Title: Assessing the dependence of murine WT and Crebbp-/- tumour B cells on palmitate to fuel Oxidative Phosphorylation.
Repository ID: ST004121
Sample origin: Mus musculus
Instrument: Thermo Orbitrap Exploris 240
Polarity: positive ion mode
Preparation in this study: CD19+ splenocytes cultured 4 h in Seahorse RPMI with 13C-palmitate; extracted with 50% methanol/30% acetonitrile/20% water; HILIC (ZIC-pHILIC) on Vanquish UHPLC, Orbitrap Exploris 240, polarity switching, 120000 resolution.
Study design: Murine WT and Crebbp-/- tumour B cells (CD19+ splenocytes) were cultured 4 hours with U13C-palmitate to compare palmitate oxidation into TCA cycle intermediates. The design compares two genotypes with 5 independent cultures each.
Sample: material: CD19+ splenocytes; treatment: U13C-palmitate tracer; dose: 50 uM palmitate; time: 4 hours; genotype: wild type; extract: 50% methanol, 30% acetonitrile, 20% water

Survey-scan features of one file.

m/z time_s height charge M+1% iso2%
559.158 608 5.3e4 - - -
212.089 609 2.8e5 - - -
706.370 610 9.3e4 - - -
206.152 610 5.3e4 - - -
147.076 610 4.3e4 - - -
259.957 611 4.8e4 - - -
613.160 612 1.6e5 1 26 -
275.935 612 1.4e5 - - -
281.939 612 4.1e4 - - -
212.098 613 5.6e5 - - -
247.094 613 1.7e5 - - -
100.077 613 8.7e4 - - -
591.946 613 5.1e4 - - -
370.186 614 4.6e4 - - -
300.984 614 4.5e4 - - -
185.112 615 8.0e4 2 35 -
354.867 615 6.8e4 - - -
149.023 616 4.3e4 - - -
76.076 617 4.4e4 - - -
206.117 618 9.3e4 - - -
705.940 618 7.0e4 - - -
213.185 618 4.1e4 - - -
262.898 621 6.8e4 - - -
262.888 621 4.9e4 - - -
198.943 621 4.9e4 - - -
318.893 621 4.5e4 - - -
430.852 621 4.2e4 - - -
142.939 622 1.1e5 - - -
618.199 622 9.6e4 - - -
354.027 622 7.0e4 - - -
212.082 622 5.2e4 - - -
212.089 624 2.8e5 - - -
452.003 624 4.9e4 - - -
100.074 624 4.4e4 - - -
206.139 624 4.1e4 - - -
410.031 626 9.9e4 - - -
175.133 626 4.3e4 - - -
212.103 627 2.8e5 - - -
112.087 628 9.7e5 - - -
714.811 628 6.6e4 - - -
297.917 629 6.4e4 - - -
195.968 629 4.3e4 - - -
203.150 633 2.4e5 - - -
300.892 634 1.1e5 - - -
715.060 634 5.3e4 - - -
710.508 635 1.4e5 - - -
88.076 636 2.3e5 - - -
621.068 636 8.4e4 - - -
714.392 636 7.2e4 - - -
444.032 637 1.4e5 - - -
617.948 637 6.9e4 - - -
314.179 637 4.2e4 - - -
120.066 638 1.3e5 - - -
827.756 638 8.1e4 - - -
828.090 639 2.3e5 - - -
506.958 639 8.0e4 - - -
779.610 639 6.1e4 - - -
502.003 640 1.7e5 1 21 -
484.976 640 1.0e5 - - -
779.428 640 6.2e4 - - -
779.702 640 5.7e4 - - -
706.512 641 7.1e4 - - -
175.133 641 4.4e4 - - -
709.648 642 1.6e5 - - -
828.925 642 5.0e4 - - -
225.123 642 4.4e4 - - -
212.099 643 5.4e5 - - -
714.810 643 1.4e5 - - -
828.758 643 6.8e4 - - -
710.221 644 3.1e5 - - -
621.695 644 9.1e4 - - -
710.078 645 4.0e5 - - -
190.107 645 3.2e5 - - -
828.257 645 2.1e5 - - -
828.591 645 1.1e5 - - -
709.935 646 4.0e5 - - -
709.792 647 2.9e5 - - -
215.094 647 1.4e5 - - -
86.060 649 2.2e5 - - -
828.424 649 2.0e5 - - -
857.470 649 4.9e4 - - -
256.890 649 4.4e4 - - -
262.907 650 1.5e5 - - -
95.061 651 9.0e5 - - -
118.086 651 8.4e5 - - -
212.102 651 3.2e5 - - -
621.194 651 1.9e5 - - -
379.916 651 4.6e4 - - -
100.078 651 4.2e4 - - -
194.085 652 8.0e5 - - -
105.074 652 1.8e5 - - -
621.570 652 1.3e5 - - -
779.792 652 8.3e4 - - -
706.083 652 4.8e4 - - -
621.444 653 2.3e5 - - -
714.392 653 5.7e4 - - -
212.054 653 4.1e4 - - -
714.560 653 1.5e5 - - -
779.610 653 1.2e5 - - -
714.476 653 1.1e5 2 71 -
